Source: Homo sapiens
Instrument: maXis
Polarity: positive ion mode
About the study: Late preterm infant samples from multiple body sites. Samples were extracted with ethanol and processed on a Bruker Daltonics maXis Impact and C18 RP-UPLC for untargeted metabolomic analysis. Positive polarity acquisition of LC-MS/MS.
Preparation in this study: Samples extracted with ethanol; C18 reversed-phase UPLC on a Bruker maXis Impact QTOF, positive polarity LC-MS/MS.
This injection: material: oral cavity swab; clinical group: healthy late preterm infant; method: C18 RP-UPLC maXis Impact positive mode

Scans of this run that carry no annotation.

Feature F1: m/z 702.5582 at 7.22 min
[71.0893, 6],
[85.1046, 11],
[87.0471, 6],
[89.0632, 53],
[111.1210, 6],
[113.1364, 7],
[117.0957, 7],
[133.0906, 100],
[175.1031, 7],
[177.1184, 62],
[178.1210, 6],
[221.1451, 16],
[271.2724, 6],
[315.2990, 6],
[503.3242, 10],
[685.5331, 26],
[686.5358, 10],
[702.5594, 43]

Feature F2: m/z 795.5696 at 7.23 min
[89.0634, 1],
[133.0909, 1],
[177.1187, 1],
[792.6163, 1],
[793.5562, 2],
[795.5699, 100]

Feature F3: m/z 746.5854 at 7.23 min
[85.1044, 12],
[89.0629, 40],
[99.1199, 6],
[113.1369, 9],
[117.0958, 8],
[127.1526, 7],
[131.0755, 6],
[133.0905, 100],
[134.0940, 8],
[177.1184, 51],
[221.1458, 16],
[265.1734, 6],
[271.2719, 7],
[315.3014, 9],
[547.3510, 7],
[729.5597, 27],
[730.5639, 13],
[746.5858, 60]

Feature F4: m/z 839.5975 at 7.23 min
[89.0635, 1],
[133.0901, 2],
[177.1177, 1],
[836.6453, 1],
[837.5769, 1],
[839.5970, 100]

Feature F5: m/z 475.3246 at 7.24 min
[85.1047, 5],
[89.0633, 14],
[102.0719, 4],
[124.0859, 4],
[133.0902, 12],
[144.0819, 4],
[177.1186, 6],
[251.0871, 4],
[277.1055, 4],
[333.1987, 3],
[449.1851, 3],
[450.2976, 3],
[472.3127, 48],
[472.8162, 38],
[473.3603, 75],
[473.8176, 3],
[475.3221, 100]

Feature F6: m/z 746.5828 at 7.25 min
[85.1041, 11],
[87.0473, 6],
[89.0630, 45],
[111.1205, 6],
[113.1365, 10],
[117.0951, 11],
[127.1522, 6],
[133.0902, 100],
[134.0936, 7],
[177.1178, 57],
[221.1453, 15],
[265.1722, 7],
[271.2710, 6],
[315.2995, 8],
[547.3481, 6],
[729.5558, 23],
[730.5582, 10],
[746.5836, 54]

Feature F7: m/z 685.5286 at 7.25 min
[85.1043, 15],
[87.0474, 8],
[89.0626, 53],
[99.1196, 5],
[113.1359, 5],
[117.0951, 9],
[127.1529, 6],
[131.0744, 5],
[133.0901, 100],
[134.0930, 7],
[177.1178, 51],
[178.1190, 5],
[221.1460, 9],
[265.1738, 5],
[315.2995, 5],
[503.3235, 5],
[651.3965, 5],
[683.4543, 17]

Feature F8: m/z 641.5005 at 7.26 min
[71.0882, 6],
[85.1041, 14],
[89.0627, 59],
[90.0666, 4],
[97.1034, 4],
[99.1196, 5],
[113.1347, 6],
[117.0930, 8],
[133.0900, 100],
[134.0940, 9],
[149.0650, 6],
[163.0791, 5],
[177.1173, 46],
[221.1461, 11],
[406.2748, 4],
[459.2923, 5],
[607.3643, 5],
[639.4249, 24]

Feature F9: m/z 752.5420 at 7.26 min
[749.5215, 2],
[752.5432, 100]

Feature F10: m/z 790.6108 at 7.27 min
[85.1040, 9],
[89.0628, 43],
[111.1204, 6],
[113.1357, 9],
[117.0949, 9],
[127.1511, 8],
[133.0901, 100],
[134.0940, 8],
[175.1023, 6],
[177.1179, 53],
[178.1220, 7],
[221.1444, 14],
[265.1727, 9],
[271.2714, 9],
[315.2995, 9],
[773.5872, 25],
[774.5848, 12],
[790.6115, 73]

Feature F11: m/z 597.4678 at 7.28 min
[71.0880, 5],
[85.1036, 17],
[87.0460, 4],
[89.0618, 67],
[97.1040, 4],
[99.1191, 5],
[111.1190, 5],
[113.1343, 6],
[117.0944, 5],
[133.0888, 100],
[134.0909, 6],
[177.1161, 41],
[178.1189, 4],
[221.1424, 10],
[283.1810, 4],
[362.2378, 5],
[415.2651, 7],
[595.3922, 15]

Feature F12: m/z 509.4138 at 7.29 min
[69.0713, 5],
[71.0877, 12],
[85.1036, 23],
[89.0622, 78],
[133.0888, 100],
[134.0918, 6],
[177.1162, 45],
[178.1187, 5],
[195.1288, 6],
[221.1453, 6],
[239.1538, 5],
[283.1805, 7],
[296.1967, 6],
[318.2139, 5],
[327.2066, 13],
[340.2276, 11],
[475.2902, 6],
[507.3404, 42]

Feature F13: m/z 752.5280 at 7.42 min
[751.5246, 100],
[752.5284, 38]

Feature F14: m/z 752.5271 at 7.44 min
[751.5240, 100],
[752.5276, 39]

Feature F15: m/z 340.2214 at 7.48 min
[105.0352, 26],
[161.0680, 11],
[163.0295, 10],
[163.0781, 23],
[181.0399, 7],
[183.0801, 7],
[205.0923, 5],
[207.0561, 32],
[227.1078, 8],
[233.0715, 18],
[251.0835, 34],
[277.0990, 25],
[280.2669, 15],
[298.2772, 34],
[299.2791, 5],
[318.2080, 15],
[321.1249, 12],
[340.2226, 100]

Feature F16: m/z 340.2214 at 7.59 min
[105.0349, 31],
[161.0657, 6],
[163.0287, 7],
[163.0775, 29],
[181.0402, 10],
[183.0799, 6],
[189.0448, 8],
[205.0929, 6],
[207.0563, 24],
[227.1053, 9],
[233.0718, 15],
[249.1196, 9],
[251.0827, 31],
[277.0966, 23],
[298.2774, 7],
[318.2120, 15],
[321.1212, 9],
[340.2221, 100]

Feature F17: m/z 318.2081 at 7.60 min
[105.0349, 10],
[149.0625, 24],
[150.0642, 19],
[161.0668, 24],
[163.0294, 18],
[181.0402, 16],
[183.0794, 18],
[189.0445, 12],
[205.0935, 21],
[207.0558, 49],
[225.0632, 9],
[227.1054, 17],
[233.0717, 25],
[251.0823, 51],
[252.0846, 7],
[277.0979, 38],
[296.1964, 15],
[318.2099, 100]

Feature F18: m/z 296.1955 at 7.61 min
[119.0019, 7],
[137.0128, 8],
[139.0534, 15],
[145.0188, 8],
[148.0582, 7],
[161.0661, 33],
[163.0291, 36],
[181.0399, 26],
[183.0802, 23],
[189.0448, 17],
[205.0929, 27],
[207.0557, 52],
[225.0669, 20],
[233.0723, 31],
[251.0827, 58],
[274.1815, 9],
[277.0980, 40],
[296.1954, 100]

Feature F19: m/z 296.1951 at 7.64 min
[119.0029, 8],
[139.0552, 10],
[145.0175, 21],
[148.0590, 8],
[160.0589, 12],
[161.0659, 39],
[163.0307, 21],
[181.0415, 21],
[183.0799, 35],
[205.0933, 45],
[207.0563, 81],
[225.0663, 23],
[233.0730, 27],
[251.0818, 79],
[252.0836, 8],
[277.0988, 57],
[278.1045, 8],
[296.1946, 100]

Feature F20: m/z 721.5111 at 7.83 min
[184.0744, 1],
[227.1272, 1],
[337.1073, 1],
[718.4279, 1],
[718.4868, 1],
[718.5628, 1],
[719.4604, 1],
[721.5112, 100]

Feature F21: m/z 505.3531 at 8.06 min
[101.0597, 1],
[123.0861, 1],
[142.0585, 1],
[156.0799, 1],
[183.1404, 1],
[186.0852, 1],
[199.0977, 1],
[337.1648, 2],
[377.1949, 1],
[501.3904, 1],
[502.3820, 11],
[503.3376, 2],
[503.3807, 4],
[505.3525, 100]

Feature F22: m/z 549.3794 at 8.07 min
[89.0606, 1],
[115.0739, 1],
[142.0604, 1],
[155.0674, 1],
[203.1817, 1],
[233.0802, 1],
[337.1061, 11],
[338.1104, 1],
[339.1164, 1],
[381.1943, 1],
[383.3195, 1],
[421.2206, 1],
[545.4064, 1],
[546.4092, 13],
[546.4904, 1],
[547.3676, 6],
[549.3792, 100]

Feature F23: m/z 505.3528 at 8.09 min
[101.0610, 1],
[111.0441, 1],
[135.1208, 1],
[147.1146, 1],
[156.0769, 1],
[177.1128, 1],
[186.0875, 1],
[199.0941, 1],
[337.1671, 2],
[377.1941, 2],
[502.3817, 19],
[503.3840, 5],
[505.3530, 100]

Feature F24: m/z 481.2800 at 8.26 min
[147.1201, 3],
[351.1465, 4],
[384.3420, 3],
[425.2148, 11],
[443.3560, 4],
[464.3363, 3],
[479.3412, 4],
[481.2784, 100]

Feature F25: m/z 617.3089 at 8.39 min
[179.0691, 11],
[259.0378, 12],
[269.1378, 24],
[275.0326, 8],
[315.0986, 35],
[331.0949, 7],
[389.1720, 12],
[393.9715, 9],
[475.9948, 8],
[477.9889, 13],
[540.0084, 33],
[543.2385, 8],
[558.0181, 15],
[561.2424, 12],
[613.9241, 8],
[614.4259, 10],
[615.4363, 14],
[617.3096, 100]

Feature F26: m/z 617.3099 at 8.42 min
[179.0703, 14],
[259.0353, 9],
[269.1378, 19],
[275.0302, 7],
[315.0997, 28],
[331.9540, 4],
[389.1731, 15],
[455.9892, 6],
[475.9919, 4],
[477.9902, 11],
[540.0103, 28],
[543.2379, 6],
[558.0215, 9],
[561.2497, 11],
[613.9219, 7],
[614.4313, 10],
[615.4425, 10],
[617.3091, 100]

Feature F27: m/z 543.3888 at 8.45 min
[177.0566, 4],
[179.0709, 3],
[207.0670, 2],
[221.1202, 1],
[223.0613, 8],
[241.0743, 2],
[251.0575, 15],
[252.0613, 1],
[269.0663, 3],
[279.1248, 3],
[297.1410, 1],
[307.1219, 1],
[325.1242, 1],
[337.1058, 7],
[540.3932, 1],
[541.4066, 12],
[543.3904, 100]

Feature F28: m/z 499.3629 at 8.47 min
[483.3470, 3],
[496.5738, 4],
[497.3789, 14],
[499.3638, 100]

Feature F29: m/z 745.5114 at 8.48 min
[133.0894, 1],
[177.1133, 1],
[184.0744, 1],
[309.2819, 2],
[310.2820, 1],
[311.2914, 1],
[337.1039, 1],
[365.1414, 1],
[431.2968, 1],
[742.5256, 1],
[743.4218, 1],
[743.4775, 2],
[743.5189, 2],
[745.5093, 100]

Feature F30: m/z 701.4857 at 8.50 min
[89.0608, 1],
[133.0879, 1],
[184.0728, 2],
[309.2801, 4],
[310.2842, 2],
[311.2902, 1],
[319.0478, 1],
[337.1118, 1],
[339.2891, 1],
[365.1377, 1],
[698.4734, 1],
[699.4714, 1],
[701.4832, 100]
